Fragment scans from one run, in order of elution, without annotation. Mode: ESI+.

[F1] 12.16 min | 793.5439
|peak_mz|rel_int|
|---|---|
|666.4798|100|
|542.4898|94|
|725.5554|82|
|667.4879|36|
|543.4932|30|
|726.5522|29|
|146.9830|24|
|727.5594|12|
|543.4381|11|
|668.4994|10|
|184.0723|9|
|544.4976|8|
|164.0054|5|
|668.4423|5|
|520.5063|5|
|649.4894|4|
|216.9203|3|
|667.3348|3|

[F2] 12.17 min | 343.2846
|peak_mz|rel_int|
|---|---|
|184.0735|100|
|264.2668|56|
|125.0023|16|
|265.2699|13|
|264.2341|11|
|185.0839|7|
|135.1106|7|
|343.2852|6|
|273.1626|6|
|102.1004|5|

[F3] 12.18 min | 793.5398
|peak_mz|rel_int|
|---|---|
|666.4802|100|
|542.4846|92|
|725.5521|68|
|543.4922|39|
|667.4847|36|
|726.5561|33|
|146.9824|21|
|668.4898|11|
|727.5593|9|
|544.4971|8|
|184.0712|7|
|726.4618|5|
|520.5013|4|
|667.3702|4|
|725.3795|4|
|668.4412|3|

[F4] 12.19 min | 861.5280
|peak_mz|rel_int|
|---|---|
|725.5530|100|
|666.4805|100|
|542.4835|73|
|726.5591|44|
|667.4783|34|
|543.4894|27|
|146.9810|11|
|727.5555|10|
|668.4889|10|
|726.4670|8|
|544.4919|6|
|725.3842|5|
|544.2620|5|
|792.4802|4|
|667.3818|4|
|226.9542|4|
|520.4900|3|

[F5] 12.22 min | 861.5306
|peak_mz|rel_int|
|---|---|
|666.4820|100|
|725.5533|88|
|542.4891|73|
|667.4854|41|
|726.5593|38|
|543.4941|30|
|668.4844|15|
|226.9489|13|
|146.9832|12|
|727.5653|12|
|544.4954|5|
|725.3752|5|
|544.2667|4|
|726.4536|4|

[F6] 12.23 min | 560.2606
|peak_mz|rel_int|
|---|---|
|560.2611|100|
|226.9509|13|
|558.2434|6|
|218.9170|5|
|158.9671|5|
|216.9268|4|
|142.9367|2|
|227.9487|2|
|221.9072|1|
|362.9305|1|
|540.2453|1|
|148.9592|1|
|558.1264|1|
|558.1719|1|
|217.9323|1|
|219.9277|1|
|352.9100|1|

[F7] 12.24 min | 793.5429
|peak_mz|rel_int|
|---|---|
|666.4805|100|
|542.4905|79|
|725.5551|72|
|667.4872|36|
|543.4949|31|
|726.5565|29|
|146.9835|20|
|668.4858|11|
|226.9548|10|
|727.5620|9|
|544.4955|6|
|200.9525|5|
|184.0715|4|
|336.9250|3|
|726.4512|3|

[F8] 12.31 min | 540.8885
|peak_mz|rel_int|
|---|---|
|200.9539|100|
|148.0085|19|
|158.9641|8|
|226.9476|5|
|484.2595|5|
|158.9466|5|
|310.9280|5|
|201.9526|4|
|502.2544|4|
|414.2865|4|
|174.9509|4|
|336.8986|4|
|135.0005|4|
|413.2603|3|
|132.9714|3|
|184.0775|3|

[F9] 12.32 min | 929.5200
|peak_mz|rel_int|
|---|---|
|725.5521|100|
|666.4840|65|
|726.5609|49|
|667.4862|27|
|542.4941|27|
|226.9527|16|
|543.4909|15|
|726.4789|11|
|727.5486|10|
|146.9854|8|
|668.4637|8|
|200.9525|5|
|158.9688|5|
|725.3682|4|
|666.2390|4|
|184.0745|3|
|543.4229|3|
|728.5765|3|

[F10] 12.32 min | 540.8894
|peak_mz|rel_int|
|---|---|
|200.9521|100|
|226.9543|16|
|148.0028|9|
|413.2496|7|
|184.0795|7|
|484.2291|6|
|337.2592|6|
|201.9607|6|
|310.9219|4|
|414.2838|4|
|146.9800|4|
|231.1633|4|
|337.2303|4|
|520.2708|3|

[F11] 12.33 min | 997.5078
|peak_mz|rel_int|
|---|---|
|725.5521|100|
|666.4861|41|
|726.5550|37|
|667.4888|23|
|226.9554|17|
|542.4789|14|
|725.4679|14|
|727.5565|10|
|726.4591|9|
|668.4980|9|
|543.4960|7|
|544.5083|5|
|184.0816|5|
|146.9774|5|
|666.3837|5|
|158.9658|4|
|654.2384|4|
|362.9270|4|
|793.5496|4|
|542.4090|4|
|667.4102|4|
|744.8048|4|
|932.4789|4|
|200.9561|4|
|666.2571|4|
|416.8501|4|
|147.9827|3|
|430.9224|3|

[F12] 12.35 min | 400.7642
|peak_mz|rel_int|
|---|---|
|184.0741|100|
|256.0010|37|
|274.0126|21|
|264.2709|15|
|185.0798|10|
|214.9429|6|
|272.9992|4|
|133.9751|4|
|259.9987|3|
|265.2784|3|
|254.0124|3|
|258.0059|3|
|388.2590|3|

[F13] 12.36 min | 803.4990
|peak_mz|rel_int|
|---|---|
|184.0735|100|
|521.2584|51|
|537.2823|44|
|519.2620|18|
|146.9838|17|
|478.1816|16|
|460.1868|16|
|522.2582|14|
|619.4802|13|
|620.4764|12|
|479.2097|12|
|538.2712|11|
|743.4570|11|
|104.1096|9|
|255.9995|9|
|698.4277|9|
|520.2759|7|
|542.4867|7|
|185.0770|6|
|255.9689|6|
|226.9524|5|
|98.9907|5|
|755.4809|5|
|759.4923|5|
|257.0076|5|
|264.2517|5|
|666.4875|5|
|543.4704|5|

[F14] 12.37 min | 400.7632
|peak_mz|rel_int|
|---|---|
|184.0740|100|
|256.0015|27|
|264.2685|16|
|274.0119|15|
|185.0748|6|
|184.0389|6|
|121.1048|4|
|273.0093|4|
|214.9370|4|

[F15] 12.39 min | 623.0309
|peak_mz|rel_int|
|---|---|
|540.0054|100|
|623.0322|94|
|477.9917|39|
|558.0126|28|
|475.9957|23|
|393.9735|22|
|455.9896|20|
|331.9551|15|
|413.9762|14|
|415.9738|14|
|289.9430|9|
|351.9550|8|
|541.0164|7|
|540.9839|7|
|352.9453|7|
|353.9594|7|
|269.9362|6|
|184.0798|6|
|478.9783|5|
|245.9492|5|
|557.9443|5|
|248.9859|5|
|391.9693|5|
|329.9586|5|
|457.9823|5|
|456.9992|5|
|493.9889|4|
|559.0237|4|

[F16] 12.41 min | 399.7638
|peak_mz|rel_int|
|---|---|
|184.0754|100|
|256.0018|74|
|274.0146|35|
|264.2727|18|
|328.1845|8|
|115.9628|8|
|133.9706|7|
|107.0935|7|
|257.0047|6|
|370.2452|6|
|265.2715|6|
|290.2930|5|
|379.2459|5|
|275.0146|5|
|293.1513|5|
|388.2495|5|
|237.9917|5|
|258.0072|4|
|250.0751|4|
|104.1087|4|
|240.0050|3|
|116.9721|3|
|273.0132|3|
|294.1580|3|

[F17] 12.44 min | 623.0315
|peak_mz|rel_int|
|---|---|
|540.0063|100|
|623.0278|94|
|477.9934|40|
|558.0121|30|
|393.9679|26|
|475.9909|19|
|455.9896|18|
|413.9789|16|
|415.9709|13|
|331.9540|12|
|541.0051|11|
|289.9476|10|
|351.9565|10|
|457.9857|9|
|559.0164|7|
|353.9580|6|
|478.9838|5|
|333.9475|5|
|395.9747|4|
|125.9951|4|
|226.9745|4|
|391.9785|4|
|411.9855|4|
|287.9510|4|
|352.9375|4|
|290.9267|4|
|291.9336|4|
|354.9355|4|

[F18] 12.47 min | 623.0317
|peak_mz|rel_int|
|---|---|
|540.0050|100|
|623.0312|96|
|477.9864|38|
|475.9973|25|
|558.0204|25|
|393.9693|21|
|455.9888|18|
|415.9729|17|
|331.9571|13|
|413.9758|12|
|541.0072|11|
|351.9621|9|
|478.9815|9|
|457.9815|8|
|353.9530|7|
|289.9382|6|
|329.9566|6|
|287.9479|5|
|373.9680|5|
|291.9438|5|
|333.9530|5|
|311.9482|4|
|557.9269|4|
|269.9321|4|
|602.0320|4|
|559.0233|4|
|371.9705|4|
|395.9624|4|

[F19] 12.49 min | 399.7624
|peak_mz|rel_int|
|---|---|
|256.0030|100|
|184.0728|91|
|274.0150|57|
|133.9729|41|
|264.2649|25|
|115.9642|22|
|214.9403|19|
|257.0092|17|
|131.9720|11|
|297.0288|11|
|151.9749|10|
|254.0140|10|
|373.9615|10|
|265.2716|9|
|379.2307|8|
|104.1078|8|
|388.2176|8|
|237.9937|7|
|393.9799|7|
|258.0114|7|
|185.0851|7|
|229.9863|6|
|379.7398|6|
|316.9786|6|
|177.0311|6|
|149.1345|6|
|304.2966|6|
|275.0330|6|

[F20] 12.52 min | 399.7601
|peak_mz|rel_int|
|---|---|
|256.0025|100|
|184.0739|80|
|274.0139|46|
|264.2674|41|
|133.9721|36|
|115.9627|21|
|151.9825|16|
|149.9919|11|
|254.0005|11|
|104.1142|9|
|185.0844|9|
|131.9627|9|
|229.9776|9|
|328.1759|9|
|107.0795|8|
|113.9659|8|
|148.9606|8|
|257.0137|8|
|265.2565|8|
|373.9660|7|
|297.0165|7|
|237.9926|7|
|291.0018|7|
|224.9349|7|
|247.9478|6|
|375.9588|6|
|304.2878|6|
|256.2676|6|

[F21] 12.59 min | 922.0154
|peak_mz|rel_int|
|---|---|
|922.0112|100|
|301.1394|88|
|302.1336|10|
|303.1528|9|
|343.1678|6|
|657.6420|6|
|631.9965|5|
|262.1183|5|
|228.1277|5|

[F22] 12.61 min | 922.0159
|peak_mz|rel_int|
|---|---|
|301.1413|100|
|922.0206|81|
|302.1523|13|
|644.0130|10|
|622.0283|10|
|319.1620|4|
|916.6813|4|
|199.1223|4|

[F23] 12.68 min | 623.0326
|peak_mz|rel_int|
|---|---|
|540.0056|100|
|623.0312|89|
|477.9900|40|
|558.0156|34|
|475.9946|24|
|455.9860|22|
|393.9708|21|
|415.9697|15|
|413.9740|15|
|331.9540|13|
|541.0106|12|
|351.9603|7|
|289.9439|7|
|457.9853|7|
|291.9406|6|
|373.9665|5|
|478.9875|5|
|125.9933|5|
|395.9666|5|
|391.9706|5|
|559.0267|5|
|333.9492|4|
|329.9597|4|
|287.9464|4|
|290.9292|4|
|354.9426|4|
|353.9571|4|
|290.0063|4|

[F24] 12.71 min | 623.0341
|peak_mz|rel_int|
|---|---|
|540.0080|100|
|623.0345|82|
|477.9912|39|
|558.0179|34|
|475.9937|24|
|393.9714|22|
|455.9850|20|
|331.9536|16|
|413.9773|15|
|541.0068|13|
|415.9706|13|
|289.9448|10|
|351.9572|8|
|457.9838|7|
|478.9884|6|
|353.9539|6|
|395.9671|5|
|329.9567|5|
|291.9359|5|
|204.9773|5|
|333.9480|5|
|311.9496|5|
|290.9273|4|
|373.9604|4|
|391.9736|4|
|371.9711|4|
|125.9964|4|
|287.9478|4|

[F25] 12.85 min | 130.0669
|peak_mz|rel_int|
|---|---|
|130.0672|100|
|103.0552|18|
|126.9267|4|

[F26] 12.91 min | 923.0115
|peak_mz|rel_int|
|---|---|
|301.1440|100|
|923.0242|53|
|302.1432|22|
|135.0079|17|
|789.9810|16|
|303.1410|13|
|644.0363|13|
|342.1265|11|
|175.0320|10|
|247.9354|10|
|164.9226|10|
|228.0445|10|

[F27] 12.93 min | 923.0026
|peak_mz|rel_int|
|---|---|
|301.1410|100|
|922.9957|67|
|302.1356|21|
|301.0804|14|
|245.0749|11|
|657.9728|11|
|789.8851|11|

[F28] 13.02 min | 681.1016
|peak_mz|rel_int|
|---|---|
|622.0278|100|
|623.0178|11|
|359.0302|10|
|239.1043|8|
|621.8898|6|
|341.0034|5|
|621.8240|5|
|507.1911|5|
|149.0358|5|
|390.9864|5|
|540.0110|5|
|324.8310|5|

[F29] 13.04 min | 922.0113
|peak_mz|rel_int|
|---|---|
|922.0162|100|
|301.1407|44|
|302.1418|14|
|644.0221|6|
|302.0940|4|
|465.8263|4|
|135.0024|4|

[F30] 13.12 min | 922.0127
|peak_mz|rel_int|
|---|---|
|922.0151|100|
|301.1400|19|
|302.1548|4|
|645.0029|3|
|259.9218|3|

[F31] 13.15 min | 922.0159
|peak_mz|rel_int|
|---|---|
|922.0121|100|
|301.1366|26|
|302.1366|10|
|789.9908|4|
|643.9474|3|

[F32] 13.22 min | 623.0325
|peak_mz|rel_int|
|---|---|
|540.0065|100|
|623.0311|90|
|477.9887|40|
|558.0161|33|
|475.9927|21|
|393.9669|20|
|455.9895|19|
|413.9763|16|
|415.9723|14|
|541.0097|12|
|331.9496|11|
|351.9602|11|
|289.9468|8|
|457.9840|7|
|287.9468|6|
|559.0199|5|
|333.9463|5|
|395.9612|5|
|125.9939|5|
|478.9875|4|
|353.9568|4|
|290.9274|4|
|352.9488|4|
|291.9389|4|
|373.9614|4|
|329.9559|4|
|269.9363|4|
|204.9749|4|

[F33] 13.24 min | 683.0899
|peak_mz|rel_int|
|---|---|
|622.0256|100|
|623.0266|18|
|359.0201|15|
|621.7704|7|
|167.0575|6|
|539.9985|5|
|495.9984|5|
|477.9780|5|
|342.9983|4|
|557.9979|4|

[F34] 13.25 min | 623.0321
|peak_mz|rel_int|
|---|---|
|540.0056|100|
|623.0303|90|
|477.9888|39|
|558.0159|34|
|393.9701|22|
|475.9936|21|
|455.9857|18|
|413.9742|15|
|415.9734|15|
|541.0029|13|
|331.9537|12|
|351.9595|9|
|457.9833|7|
|289.9425|7|
|125.9948|6|
|333.9520|5|
|269.9385|5|
|353.9581|5|
|395.9677|4|
|478.9897|4|
|559.0154|4|
|309.9491|4|
|287.9471|4|
|373.9635|4|
|290.9293|3|
|349.9636|3|
|291.9406|3|
|329.9602|3|

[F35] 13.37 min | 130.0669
|peak_mz|rel_int|
|---|---|
|130.0661|100|
|103.0553|12|
|128.0552|8|
|103.6190|5|

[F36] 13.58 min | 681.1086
|peak_mz|rel_int|
|---|---|
|622.0260|100|
|621.9656|22|
|623.0250|15|
|539.9932|7|
|622.9799|5|
|393.9695|4|
|294.0422|4|
|360.0120|4|
|448.9299|4|
|359.0175|4|
|521.0843|4|
|557.9129|4|
|319.9361|4|
|621.6666|4|

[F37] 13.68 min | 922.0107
|peak_mz|rel_int|
|---|---|
|922.0117|100|
|301.1406|13|
|790.0001|4|
|622.0316|4|
|643.9979|4|
|245.0699|3|

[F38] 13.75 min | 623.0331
|peak_mz|rel_int|
|---|---|
|540.0052|100|
|623.0311|84|
|558.0182|38|
|477.9873|37|
|393.9722|23|
|475.9913|22|
|455.9863|20|
|413.9750|15|
|415.9735|12|
|331.9543|12|
|541.0120|10|
|351.9592|10|
|289.9439|6|
|457.9813|6|
|353.9547|5|
|333.9500|5|
|478.9756|5|
|373.9635|5|
|291.9357|5|
|329.9564|5|
|352.9436|4|
|559.0213|4|
|269.9350|4|
|290.9273|4|
|125.9935|4|
|287.9505|4|
|395.9636|4|
|245.9379|4|

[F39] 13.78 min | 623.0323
|peak_mz|rel_int|
|---|---|
|540.0060|100|
|623.0317|89|
|477.9904|38|
|558.0148|32|
|393.9707|22|
|475.9912|21|
|455.9878|19|
|415.9708|16|
|413.9762|14|
|331.9550|12|
|541.0069|10|
|351.9624|7|
|457.9799|7|
|289.9451|7|
|395.9628|6|
|287.9464|5|
|329.9558|5|
|373.9627|4|
|333.9523|4|
|290.9245|4|
|311.9434|4|
|353.9541|4|
|352.9461|4|
|291.9403|3|
|391.9734|3|
|478.9883|3|
|476.9977|3|
|309.9510|3|

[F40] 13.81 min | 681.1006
|peak_mz|rel_int|
|---|---|
|622.0307|100|
|623.0552|17|
|540.0070|14|
|622.9919|9|
|359.0351|7|
|519.6865|5|

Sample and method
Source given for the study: animalia
Acquired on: maXis
Preparation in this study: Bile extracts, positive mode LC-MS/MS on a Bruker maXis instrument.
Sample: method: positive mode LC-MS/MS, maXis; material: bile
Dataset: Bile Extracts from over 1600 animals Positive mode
